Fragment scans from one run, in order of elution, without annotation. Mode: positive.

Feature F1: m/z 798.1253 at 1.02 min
154.048  3 / 160.076  100 / 161.080  17 / 177.101  13 / 197.129  2 / 209.996  3 / 242.014  3 / 593.909  2 / 622.049  13 / 623.038  3

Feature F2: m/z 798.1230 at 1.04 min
133.088  5 / 160.075  100 / 161.075  13 / 162.076  5 / 173.001  5 / 177.101  31 / 178.097  6 / 621.931  6 / 621.981  4 / 622.026  24

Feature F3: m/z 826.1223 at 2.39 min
142.091  6 / 188.068  84 / 205.097  24 / 206.105  6 / 209.084  11 / 405.153  6 / 621.962  17 / 622.027  100 / 623.041  16 / 644.012  8

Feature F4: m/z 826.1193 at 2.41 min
138.057  5 / 188.047  6 / 188.070  32 / 189.075  10 / 205.099  23 / 524.130  5 / 621.980  10 / 622.029  100 / 623.034  16 / 624.032  6

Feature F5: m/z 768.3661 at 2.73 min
204.086  13 / 206.108  14 / 235.095  17 / 442.233  17 / 458.206  17 / 476.212  19 / 478.251  100 / 479.263  16 / 526.248  92 / 527.256  20

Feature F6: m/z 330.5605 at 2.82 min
130.084  8 / 162.054  100 / 163.057  8 / 208.056  8 / 238.038  7 / 246.005  10 / 256.053  7 / 264.018  10 / 268.191  11 / 282.028  48

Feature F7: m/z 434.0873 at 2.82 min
162.054  36 / 163.059  4 / 190.050  11 / 208.060  27 / 209.062  5 / 230.042  100 / 246.009  3 / 264.018  2 / 282.028  20 / 300.043  2

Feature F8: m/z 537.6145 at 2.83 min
162.054  33 / 163.061  5 / 190.048  35 / 208.060  100 / 209.064  5 / 246.006  5 / 440.255  6 / 453.061  47 / 454.062  18 / 471.070  15

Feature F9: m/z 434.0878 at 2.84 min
162.054  27 / 163.058  3 / 190.049  13 / 191.054  2 / 208.060  25 / 209.061  3 / 230.042  100 / 246.008  3 / 282.027  13 / 300.038  3

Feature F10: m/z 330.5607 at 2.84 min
130.085  7 / 162.054  100 / 163.058  11 / 190.051  9 / 208.061  8 / 224.023  6 / 246.008  11 / 256.049  10 / 264.019  16 / 282.027  49

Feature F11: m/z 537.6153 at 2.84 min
162.055  56 / 163.058  10 / 190.051  38 / 208.060  100 / 209.062  14 / 282.030  12 / 440.250  12 / 453.060  89 / 454.059  16 / 471.068  13

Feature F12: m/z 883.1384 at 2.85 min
208.060  19 / 378.025  4 / 396.041  9 / 424.034  16 / 425.035  4 / 468.026  29 / 469.033  100 / 470.035  23 / 471.042  10 / 486.027  4

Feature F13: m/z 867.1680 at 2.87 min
138.055  6 / 162.057  6 / 190.052  4 / 208.061  34 / 210.069  4 / 453.056  100 / 454.062  18 / 455.076  6 / 457.050  5 / 471.069  18

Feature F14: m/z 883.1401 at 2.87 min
208.058  23 / 230.037  5 / 378.037  5 / 396.040  12 / 424.035  20 / 467.039  12 / 468.028  27 / 469.034  100 / 470.038  34 / 471.038  6

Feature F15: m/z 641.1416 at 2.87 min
162.055  18 / 190.030  4 / 190.051  16 / 208.060  100 / 209.061  6 / 230.042  41 / 231.046  6 / 453.064  47 / 454.069  16 / 471.068  12

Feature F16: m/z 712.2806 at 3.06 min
187.108  7 / 192.066  6 / 199.067  6 / 330.118  38 / 331.125  10 / 337.191  5 / 348.130  100 / 349.136  17 / 365.162  6 / 370.104  8

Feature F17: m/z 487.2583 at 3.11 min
157.097  5 / 157.134  4 / 185.093  19 / 185.127  18 / 215.138  100 / 216.143  9 / 272.163  3 / 284.160  8 / 302.170  28 / 303.168  6

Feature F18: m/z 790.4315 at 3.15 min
192.065  5 / 214.048  100 / 215.049  20 / 216.023  5 / 216.063  4 / 241.112  5 / 405.106  26 / 406.110  10 / 640.380  12 / 768.456  4

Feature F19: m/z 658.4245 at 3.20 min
146.062  17 / 192.063  14 / 215.137  15 / 270.179  14 / 271.181  13 / 272.151  11 / 284.194  12 / 349.198  11 / 440.190  14 / 658.424  100

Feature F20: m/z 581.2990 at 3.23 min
160.077  13 / 192.061  13 / 202.084  55 / 203.085  14 / 244.164  12 / 273.119  100 / 279.131  12 / 375.168  19 / 393.217  13 / 457.273  11

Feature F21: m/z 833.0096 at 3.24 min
168.059  12 / 214.048  100 / 215.049  9 / 231.134  36 / 260.114  19 / 642.172  10 / 644.010  18 / 772.478  16 / 806.346  8 / 817.380  8

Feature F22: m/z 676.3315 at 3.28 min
129.104  18 / 147.115  18 / 218.149  25 / 273.129  46 / 275.172  52 / 386.203  14 / 402.169  34 / 404.215  13 / 459.191  38 / 676.337  100

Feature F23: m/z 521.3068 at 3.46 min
157.097  23 / 157.133  52 / 169.133  42 / 185.092  29 / 185.128  100 / 197.128  23 / 272.160  25 / 360.198  16 / 385.731  27 / 473.286  28

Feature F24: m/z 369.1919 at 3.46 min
120.082  100 / 153.066  78 / 158.093  64 / 159.060  27 / 170.093  97 / 175.118  85 / 191.119  55 / 218.093  46 / 305.156  42 / 322.189  44

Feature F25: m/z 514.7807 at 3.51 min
143.116  44 / 146.083  41 / 157.135  22 / 169.133  22 / 171.112  100 / 217.139  38 / 259.165  40 / 272.169  23 / 284.195  26 / 287.157  71

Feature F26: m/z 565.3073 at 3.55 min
86.095  20 / 136.075  11 / 199.180  100 / 200.182  19 / 227.130  9 / 227.175  41 / 228.182  9 / 272.164  9 / 284.197  13 / 519.244  9

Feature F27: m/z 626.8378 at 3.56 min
187.144  24 / 197.129  17 / 215.140  45 / 216.097  17 / 296.195  35 / 315.163  16 / 577.307  100 / 578.311  27 / 623.029  18 / 624.029  18

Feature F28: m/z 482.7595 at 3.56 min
136.073  13 / 156.077  20 / 175.118  10 / 176.089  9 / 187.143  100 / 188.140  15 / 215.137  77 / 216.140  12 / 321.162  8 / 425.210  24

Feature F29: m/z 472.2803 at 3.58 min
137.060  54 / 179.071  23 / 206.117  100 / 225.124  14 / 235.141  30 / 236.125  96 / 277.190  21 / 306.214  27 / 324.225  16 / 472.279  24

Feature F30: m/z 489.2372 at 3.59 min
116.071  17 / 120.082  15 / 171.149  8 / 199.144  85 / 200.147  13 / 227.139  100 / 228.140  10 / 263.138  52 / 374.205  11 / 489.236  14

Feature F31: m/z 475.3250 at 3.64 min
120.079  9 / 137.061  18 / 173.126  11 / 177.055  11 / 206.118  19 / 207.118  10 / 219.071  10 / 255.098  9 / 297.115  14 / 475.327  100

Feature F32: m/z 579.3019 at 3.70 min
120.080  28 / 130.084  14 / 176.092  100 / 177.099  12 / 185.167  11 / 201.122  13 / 263.142  31 / 289.174  32 / 313.181  13 / 317.166  22

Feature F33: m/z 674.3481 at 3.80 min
186.089  26 / 187.094  4 / 229.153  100 / 230.159  12 / 245.115  5 / 263.142  7 / 330.199  6 / 359.136  6 / 488.257  6 / 558.223  5

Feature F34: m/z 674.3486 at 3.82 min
169.065  7 / 186.088  20 / 229.152  100 / 230.147  8 / 301.150  7 / 303.165  14 / 330.203  16 / 443.210  12 / 488.246  16 / 672.326  7

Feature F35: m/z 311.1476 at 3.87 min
120.078  17 / 134.067  10 / 155.064  10 / 218.078  10 / 219.081  25 / 231.073  10 / 237.085  18 / 247.075  100 / 248.079  18 / 265.079  19

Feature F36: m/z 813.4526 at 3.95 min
242.113  100 / 313.150  82 / 314.151  27 / 575.328  58 / 592.306  42 / 610.319  14 / 703.379  18 / 723.394  19 / 804.441  15 / 810.887  18

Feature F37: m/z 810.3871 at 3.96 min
212.102  19 / 242.112  100 / 313.150  86 / 314.147  21 / 489.264  28 / 568.267  26 / 575.326  60 / 592.304  32 / 610.310  18 / 723.390  19

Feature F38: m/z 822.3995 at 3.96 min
169.098  28 / 240.171  25 / 242.108  28 / 268.160  71 / 277.112  22 / 279.134  86 / 445.205  41 / 544.272  100 / 545.278  29 / 822.402  23

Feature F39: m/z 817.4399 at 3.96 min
212.103  29 / 229.155  45 / 242.113  100 / 295.139  52 / 313.152  83 / 392.215  34 / 408.228  42 / 426.232  31 / 427.236  29 / 589.292  53

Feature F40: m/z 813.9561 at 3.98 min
242.114  74 / 313.151  100 / 426.232  39 / 575.325  53 / 576.337  19 / 589.292  42 / 592.306  26 / 610.318  25 / 723.407  23 / 804.427  17

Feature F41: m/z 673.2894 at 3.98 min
343.165  42 / 344.171  100 / 345.173  22 / 468.255  5 / 469.201  4 / 469.254  25 / 470.262  10 / 548.205  27 / 549.206  11 / 673.289  68

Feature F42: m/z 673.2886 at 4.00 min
177.050  3 / 343.162  36 / 344.171  100 / 345.176  27 / 468.250  5 / 469.254  23 / 470.256  8 / 548.206  27 / 549.207  7 / 673.289  82

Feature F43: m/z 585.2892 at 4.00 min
120.080  12 / 138.051  14 / 166.049  100 / 167.052  11 / 181.098  6 / 251.139  9 / 295.166  21 / 296.167  9 / 323.157  6 / 585.284  15

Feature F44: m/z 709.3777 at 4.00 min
179.064  9 / 219.065  10 / 250.145  18 / 267.172  46 / 268.173  9 / 351.199  9 / 398.201  10 / 443.217  19 / 444.222  10 / 709.382  100

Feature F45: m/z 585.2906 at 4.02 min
116.071  9 / 120.083  12 / 138.053  13 / 166.050  100 / 167.051  11 / 187.141  17 / 263.141  7 / 295.162  23 / 541.266  8 / 585.292  20

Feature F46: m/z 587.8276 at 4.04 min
147.112  12 / 166.048  17 / 187.144  100 / 188.148  10 / 215.136  22 / 263.140  5 / 344.118  5 / 373.277  6 / 457.202  5 / 585.295  11

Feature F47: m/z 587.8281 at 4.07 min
143.118  5 / 147.113  5 / 166.048  10 / 187.143  100 / 188.145  14 / 215.138  19 / 229.089  4 / 260.196  5 / 373.278  5 / 585.285  9

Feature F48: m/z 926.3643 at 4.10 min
337.251  12 / 462.266  100 / 463.269  44 / 480.278  68 / 481.278  16 / 498.284  62 / 499.297  13 / 520.272  10 / 596.248  11 / 922.031  8

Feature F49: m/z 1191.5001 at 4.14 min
462.266  33 / 463.262  13 / 480.274  46 / 481.290  22 / 498.288  100 / 499.279  27 / 516.296  16 / 1013.572  13 / 1031.582  15 / 1111.553  30

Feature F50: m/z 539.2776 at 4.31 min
136.076  16 / 147.110  14 / 150.059  23 / 181.095  15 / 248.173  100 / 249.181  13 / 263.140  16 / 276.169  48 / 277.169  22 / 537.389  60

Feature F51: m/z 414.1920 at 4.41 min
95.084  6 / 123.080  9 / 126.020  6 / 151.075  100 / 152.076  12 / 157.098  6 / 191.107  14 / 205.119  6 / 264.127  7 / 271.174  8

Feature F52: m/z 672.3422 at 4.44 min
173.125  46 / 180.103  36 / 201.124  22 / 202.083  15 / 229.153  9 / 288.156  9 / 305.190  9 / 383.124  100 / 384.129  15 / 470.257  20

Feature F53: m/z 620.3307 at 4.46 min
206.117  84 / 250.106  93 / 277.191  58 / 393.971  28 / 415.969  27 / 454.270  65 / 472.283  27 / 477.988  53 / 540.006  100 / 558.016  33

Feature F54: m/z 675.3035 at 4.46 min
120.082  20 / 173.127  30 / 180.101  95 / 181.107  12 / 201.122  10 / 202.081  16 / 209.100  12 / 271.103  14 / 383.121  100 / 384.126  21

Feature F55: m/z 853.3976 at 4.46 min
315.141  24 / 323.091  100 / 324.091  22 / 371.258  20 / 417.113  29 / 439.101  40 / 439.181  63 / 587.240  78 / 588.241  34 / 617.246  89

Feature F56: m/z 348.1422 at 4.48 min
91.052  12 / 120.077  10 / 136.070  9 / 155.084  13 / 201.091  11 / 211.074  100 / 212.074  10 / 215.083  9 / 253.083  73 / 271.097  20

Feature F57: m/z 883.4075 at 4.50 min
315.132  17 / 323.091  53 / 324.097  11 / 422.158  11 / 439.185  24 / 493.189  11 / 589.255  18 / 617.245  100 / 618.251  33 / 619.247  11

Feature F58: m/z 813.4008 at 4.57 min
220.128  18 / 237.158  100 / 238.166  14 / 429.200  12 / 462.263  7 / 577.250  11 / 593.335  6 / 648.335  7 / 665.330  8 / 813.403  57

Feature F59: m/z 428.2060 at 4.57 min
110.068  10 / 133.097  10 / 137.092  22 / 165.089  100 / 166.091  10 / 169.103  7 / 177.054  10 / 177.089  9 / 225.155  8 / 333.202  8

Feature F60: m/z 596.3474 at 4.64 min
272.156  8 / 343.163  39 / 344.170  100 / 345.174  63 / 468.241  11 / 469.251  10 / 470.261  42 / 471.265  11 / 593.331  9 / 594.330  10

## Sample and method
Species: Mus musculus
Instrument: maXis
Preparation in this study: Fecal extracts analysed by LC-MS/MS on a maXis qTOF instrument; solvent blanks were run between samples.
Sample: time: before antibiotics; material: feces; treatment: antibiotics (ampicillin, vancomycin, neomycin, metronidazole) and bile acid gavage; method: maXis qTOF, LC-MS/MS
Project: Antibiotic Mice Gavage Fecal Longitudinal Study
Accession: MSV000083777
